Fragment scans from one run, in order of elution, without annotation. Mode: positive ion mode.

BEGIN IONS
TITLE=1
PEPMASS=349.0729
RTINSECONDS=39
149.0035 13
151.0554 5
177.0341 17
185.0430 100
186.0469 7
205.0295 13
END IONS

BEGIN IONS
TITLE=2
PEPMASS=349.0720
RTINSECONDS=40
149.0038 14
151.0556 5
177.0348 11
185.0431 100
186.0460 9
203.0497 5
205.0296 11
223.0415 5
END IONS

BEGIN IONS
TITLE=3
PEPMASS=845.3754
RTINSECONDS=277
363.0929 46
364.0879 5
365.1098 17
845.3754 100
END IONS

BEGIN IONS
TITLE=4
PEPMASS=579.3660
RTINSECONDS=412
271.1686 37
272.1734 4
301.1775 100
302.1807 13
319.1880 18
END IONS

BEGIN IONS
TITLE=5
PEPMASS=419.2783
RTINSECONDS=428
359.2572 12
417.2606 3
419.2782 100
END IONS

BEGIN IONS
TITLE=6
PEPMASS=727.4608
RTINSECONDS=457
184.0743 19
337.2060 4
391.2491 19
392.2500 4
478.3324 6
562.8948 5
727.4597 100
END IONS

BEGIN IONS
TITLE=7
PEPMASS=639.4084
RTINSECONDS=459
184.0719 1
639.4080 100
END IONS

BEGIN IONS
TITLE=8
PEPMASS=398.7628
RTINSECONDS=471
86.0970 9
125.0006 7
163.0165 18
184.0738 5
313.2009 10
319.1912 21
320.1977 7
331.2143 12
332.2265 7
337.2057 100
338.2091 37
339.2076 7
355.2237 7
END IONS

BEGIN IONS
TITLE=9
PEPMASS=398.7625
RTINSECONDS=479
86.0995 6
125.0009 13
163.0164 12
184.0733 11
313.2121 4
319.1950 25
320.1962 4
331.2191 14
337.2052 100
338.2105 16
339.2100 9
355.2166 16
END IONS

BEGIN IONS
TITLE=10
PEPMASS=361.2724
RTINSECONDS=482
98.9769 11
109.1027 5
116.9880 9
168.1156 5
177.1239 9
189.1219 8
190.1241 5
198.1280 14
199.1314 10
207.1339 5
322.2755 6
361.2722 100
END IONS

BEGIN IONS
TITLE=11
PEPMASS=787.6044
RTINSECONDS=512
184.0745 42
405.2986 100
406.3019 25
END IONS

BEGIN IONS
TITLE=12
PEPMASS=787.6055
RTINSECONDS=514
184.0743 100
185.0776 7
403.2817 5
405.2978 40
406.3015 10
784.5824 8
785.5891 5
END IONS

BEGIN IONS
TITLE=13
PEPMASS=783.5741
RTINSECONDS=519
184.0742 24
403.2826 100
404.2861 26
405.2893 4
END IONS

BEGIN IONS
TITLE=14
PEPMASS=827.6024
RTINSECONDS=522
403.2832 32
404.2868 8
447.3088 100
448.3118 29
449.3143 4
END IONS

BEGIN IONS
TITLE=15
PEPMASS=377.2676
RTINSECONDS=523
95.0501 5
95.0876 7
109.1040 6
113.0608 17
119.0836 5
125.0204 5
135.0821 4
137.1353 7
295.2597 6
317.2443 6
377.2682 100
END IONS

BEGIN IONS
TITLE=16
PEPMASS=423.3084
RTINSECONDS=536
321.1395 3
421.2486 4
421.2917 17
423.3079 100
END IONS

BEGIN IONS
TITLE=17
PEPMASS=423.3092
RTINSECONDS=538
125.0021 2
125.0202 3
321.2780 2
361.2712 2
363.2866 2
421.2929 11
423.3091 100
END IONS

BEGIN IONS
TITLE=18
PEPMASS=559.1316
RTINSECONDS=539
225.0444 11
281.0484 6
299.0614 9
300.0677 5
301.0584 11
357.0650 10
358.0679 6
559.1295 100
END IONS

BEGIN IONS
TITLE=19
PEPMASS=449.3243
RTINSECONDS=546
327.1937 3
405.2409 4
449.3257 100
END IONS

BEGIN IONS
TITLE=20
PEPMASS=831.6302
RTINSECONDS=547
184.0748 10
405.2996 20
406.3029 7
449.3251 100
450.3283 25
END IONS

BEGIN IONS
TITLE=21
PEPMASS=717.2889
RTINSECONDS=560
184.0747 100
185.0758 8
575.4966 15
576.5044 4
577.5182 28
578.5240 13
629.2743 9
630.2796 13
717.2898 30
END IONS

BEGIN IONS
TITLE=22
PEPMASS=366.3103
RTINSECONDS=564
86.0972 4
125.0008 18
184.0743 100
185.0776 7
264.2705 69
265.2726 17
END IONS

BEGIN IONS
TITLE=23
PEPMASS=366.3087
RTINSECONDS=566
86.0971 7
124.9993 14
184.0748 100
185.0777 8
264.2700 72
265.2720 18
284.2974 6
END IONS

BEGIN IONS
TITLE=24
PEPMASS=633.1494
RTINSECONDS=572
223.0624 12
224.0665 4
225.0594 7
285.0120 5
299.0612 11
300.0623 5
301.0612 8
355.0714 9
356.0714 9
357.0679 19
358.0717 8
361.0242 5
373.0994 4
633.1508 100
END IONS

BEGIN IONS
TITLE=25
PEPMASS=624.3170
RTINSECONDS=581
561.2871 24
562.2903 10
621.3081 100
622.0288 10
622.3112 50
END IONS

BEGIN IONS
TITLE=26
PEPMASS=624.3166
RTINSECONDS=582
561.2873 27
562.2902 12
593.2773 4
621.3077 100
622.0290 25
622.3108 50
END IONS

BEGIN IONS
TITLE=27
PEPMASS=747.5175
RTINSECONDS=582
109.1044 4
184.0748 100
185.0777 5
263.2382 6
313.2756 5
575.5032 51
576.5066 21
577.5084 4
603.5348 40
604.5374 18
605.5421 5
END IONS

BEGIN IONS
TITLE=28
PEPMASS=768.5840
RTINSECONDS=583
184.0741 100
185.0752 4
195.0037 24
575.5048 5
629.5528 5
766.5728 4
768.5894 6
END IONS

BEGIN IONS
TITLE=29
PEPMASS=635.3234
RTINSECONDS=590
460.2273 1
461.2339 2
462.2391 1
533.2562 2
561.2867 20
562.2909 8
563.2991 7
564.3062 3
589.2830 1
607.2917 3
608.2906 1
635.3233 100
END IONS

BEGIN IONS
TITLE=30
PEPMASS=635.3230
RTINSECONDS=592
460.2230 2
461.2340 2
473.2298 1
533.2513 2
561.2885 21
562.2906 10
563.3013 9
564.3065 3
589.2712 1
607.2938 3
608.2977 1
635.3230 100
END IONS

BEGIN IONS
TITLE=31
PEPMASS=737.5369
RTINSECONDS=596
184.0748 100
185.0766 6
186.0777 5
737.5369 74
END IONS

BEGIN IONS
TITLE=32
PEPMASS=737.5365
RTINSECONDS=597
184.0742 100
185.0770 6
737.5374 53
END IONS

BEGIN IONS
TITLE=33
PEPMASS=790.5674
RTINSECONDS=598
146.9817 5
184.0742 100
185.0764 8
603.5345 35
604.5396 15
731.4971 15
732.4985 8
790.5705 10
END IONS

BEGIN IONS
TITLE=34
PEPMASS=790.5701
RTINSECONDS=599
146.9839 4
184.0744 100
185.0781 8
603.5352 31
604.5369 10
605.5413 4
607.5029 7
731.4980 14
732.5013 6
790.5705 11
END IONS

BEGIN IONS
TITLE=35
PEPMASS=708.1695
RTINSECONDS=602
184.0743 6
225.0621 6
287.0090 5
301.0629 5
340.2943 5
341.2928 4
355.0716 8
356.0728 10
357.0697 9
358.0661 6
361.0244 3
373.0986 5
579.5322 4
708.1703 100
END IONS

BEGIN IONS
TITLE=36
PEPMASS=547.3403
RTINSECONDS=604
269.1519 100
270.1555 21
271.1645 4
545.4119 5
547.3374 6
END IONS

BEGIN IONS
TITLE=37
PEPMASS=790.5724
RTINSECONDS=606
184.0742 100
185.0785 7
603.5361 21
604.5381 10
731.4974 8
790.5701 5
END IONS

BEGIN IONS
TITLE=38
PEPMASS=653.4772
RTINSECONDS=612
317.2092 6
337.2826 4
339.2904 5
651.3437 5
651.4561 24
653.4720 100
END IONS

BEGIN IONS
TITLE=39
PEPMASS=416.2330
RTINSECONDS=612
135.0831 6
149.0234 5
149.0972 5
151.0765 100
152.0800 13
165.0913 6
177.0933 24
178.0967 6
191.1059 20
205.1241 12
END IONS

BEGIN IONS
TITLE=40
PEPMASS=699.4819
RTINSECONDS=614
95.0874 5
121.1023 5
155.0109 5
265.2543 8
266.2851 5
279.2701 13
337.2778 5
339.2897 100
340.2927 17
364.2631 16
561.5254 10
577.5190 21
599.5056 12
699.4791 32
END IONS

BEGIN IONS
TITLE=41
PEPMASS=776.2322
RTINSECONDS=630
184.0746 96
223.0639 32
225.0441 14
281.0537 13
285.0112 21
299.0625 43
300.0628 13
355.0707 100
356.0720 33
357.0693 24
359.0271 41
371.1037 39
429.0901 20
607.4340 18
END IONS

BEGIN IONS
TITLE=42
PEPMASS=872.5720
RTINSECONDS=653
190.9020 4
475.2797 5
635.4634 6
649.4063 4
869.6134 5
870.5347 3
870.6049 4
872.5760 100
END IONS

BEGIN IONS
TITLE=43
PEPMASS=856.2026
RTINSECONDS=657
223.0638 8
299.0632 12
300.0625 8
301.0612 11
355.0708 29
356.0704 15
357.0692 33
358.0703 8
359.0277 8
361.0246 9
372.1005 10
373.0920 15
431.0918 7
856.2032 100
END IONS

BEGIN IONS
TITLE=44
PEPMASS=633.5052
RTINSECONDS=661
313.2718 4
321.2428 4
363.2131 4
631.4875 40
633.5072 100
END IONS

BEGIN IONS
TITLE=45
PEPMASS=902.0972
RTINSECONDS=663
417.2425 2
533.3260 5
601.5250 2
649.4153 3
899.6187 3
902.0972 100
END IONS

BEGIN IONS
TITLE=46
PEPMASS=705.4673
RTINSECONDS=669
90.9796 5
340.2895 5
577.5126 14
578.5187 5
637.4822 100
638.4842 52
639.4927 11
702.5237 5
703.5495 9
END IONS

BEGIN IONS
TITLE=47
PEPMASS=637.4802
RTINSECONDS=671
327.2272 5
339.2896 7
634.4489 5
637.4783 100
END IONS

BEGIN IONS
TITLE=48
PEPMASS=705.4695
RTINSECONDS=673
577.5208 18
578.5253 8
637.3912 5
637.4823 100
638.4836 41
703.5560 12
705.4780 9
END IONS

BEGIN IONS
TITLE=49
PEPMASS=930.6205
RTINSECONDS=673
475.2828 3
533.3315 4
637.4808 4
649.4215 4
707.4630 3
762.5002 3
861.4771 8
862.4791 3
928.6404 3
930.6189 100
END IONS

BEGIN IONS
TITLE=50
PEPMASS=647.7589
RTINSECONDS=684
587.4703 5
632.0859 7
632.4162 6
632.7490 6
645.4926 8
647.7576 100
END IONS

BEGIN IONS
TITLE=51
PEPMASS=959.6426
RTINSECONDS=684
87.0446 4
591.3660 4
873.0871 3
957.1462 3
959.6375 100
END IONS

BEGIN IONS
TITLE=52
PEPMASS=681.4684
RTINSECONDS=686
613.4798 100
614.4854 41
615.4838 9
END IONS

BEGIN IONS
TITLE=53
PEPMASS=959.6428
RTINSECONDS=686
959.6370 89
960.1391 100
END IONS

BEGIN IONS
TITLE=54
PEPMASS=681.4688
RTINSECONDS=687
90.9805 7
613.4799 100
614.4838 62
615.4956 8
679.5412 7
END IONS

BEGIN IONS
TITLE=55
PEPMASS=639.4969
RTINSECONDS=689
283.2643 5
639.4985 100
END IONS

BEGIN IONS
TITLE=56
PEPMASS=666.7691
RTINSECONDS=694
283.2640 7
475.2953 6
651.4285 8
651.7724 19
652.1124 7
666.7683 100
END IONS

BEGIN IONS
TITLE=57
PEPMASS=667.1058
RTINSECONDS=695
481.8131 6
651.4415 8
665.5306 6
667.1039 100
END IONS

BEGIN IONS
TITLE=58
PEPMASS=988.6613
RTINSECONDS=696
229.1473 5
475.2863 5
707.4720 5
879.5557 5
986.1786 5
986.6835 5
988.6560 100
END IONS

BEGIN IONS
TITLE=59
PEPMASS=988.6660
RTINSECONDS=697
200.1225 5
417.2466 5
475.2863 7
591.3719 6
707.4524 7
986.1885 5
986.6810 7
988.6570 100
END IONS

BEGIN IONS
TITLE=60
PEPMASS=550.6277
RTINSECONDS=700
298.3481 4
550.6283 100
END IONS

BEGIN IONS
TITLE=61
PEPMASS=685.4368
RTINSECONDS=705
685.4368 100
END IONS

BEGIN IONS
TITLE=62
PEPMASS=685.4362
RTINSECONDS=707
685.4367 100
END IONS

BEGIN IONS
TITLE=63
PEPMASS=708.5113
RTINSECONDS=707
439.1981 11
495.2655 74
496.2690 20
551.3335 92
552.3304 40
607.3914 100
608.3962 46
609.3972 9
663.4586 96
664.4583 39
665.4683 11
686.4579 9
686.7828 10
705.8000 9
END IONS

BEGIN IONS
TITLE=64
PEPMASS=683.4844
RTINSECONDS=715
615.4973 100
616.4996 43
617.5031 9
END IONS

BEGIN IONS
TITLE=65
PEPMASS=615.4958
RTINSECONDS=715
559.5176 3
615.4957 100
END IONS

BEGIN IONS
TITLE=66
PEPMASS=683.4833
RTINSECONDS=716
615.4971 100
616.4982 40
617.5033 8
END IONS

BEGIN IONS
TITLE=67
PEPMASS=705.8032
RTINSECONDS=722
641.5139 100
642.5222 29
690.1340 6
690.7992 5
705.8000 95
END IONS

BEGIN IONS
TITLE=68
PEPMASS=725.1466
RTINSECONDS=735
87.0479 4
148.9992 15
423.2668 6
452.2903 6
510.8290 4
577.5206 11
599.4946 12
600.5118 5
685.4355 42
686.4445 22
687.4418 5
709.4814 8
709.8175 8
725.1493 100
END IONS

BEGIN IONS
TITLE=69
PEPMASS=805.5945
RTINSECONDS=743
184.0746 7
207.1001 7
263.2380 2
503.3770 3
525.3538 13
526.3594 5
599.5008 4
600.5046 3
621.4824 7
803.5627 3
805.5972 100
END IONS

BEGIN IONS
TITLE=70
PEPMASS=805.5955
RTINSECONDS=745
184.0745 15
525.3553 17
526.3587 5
599.5123 6
639.5596 7
640.5605 5
803.6058 4
805.5939 100
END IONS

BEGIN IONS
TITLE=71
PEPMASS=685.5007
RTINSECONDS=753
90.9782 5
617.5124 100
618.5159 43
619.5201 9
END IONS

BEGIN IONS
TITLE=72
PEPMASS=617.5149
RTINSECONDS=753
477.9919 10
540.0056 13
558.0130 7
617.5123 100
END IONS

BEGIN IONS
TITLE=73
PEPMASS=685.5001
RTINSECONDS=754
90.9779 5
617.5120 100
618.5139 42
619.5159 9
683.5269 7
END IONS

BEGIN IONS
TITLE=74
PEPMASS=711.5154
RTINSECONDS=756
90.9766 6
643.5276 100
644.5323 54
645.5357 12
END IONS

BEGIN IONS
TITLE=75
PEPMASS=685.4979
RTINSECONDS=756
90.9782 8
601.5093 5
617.5116 100
618.5190 38
619.5215 9
683.4452 12
683.5223 39
END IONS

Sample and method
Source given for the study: food metagenome
MS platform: maXis
Preparation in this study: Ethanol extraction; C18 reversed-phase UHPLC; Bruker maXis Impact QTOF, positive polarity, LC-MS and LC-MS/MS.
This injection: setting: New York food; extract: ethanol; method: C18 RP-UHPLC, maXis Impact, positive mode; material: food
Dataset: UrbanizationGradient Foods
MassIVE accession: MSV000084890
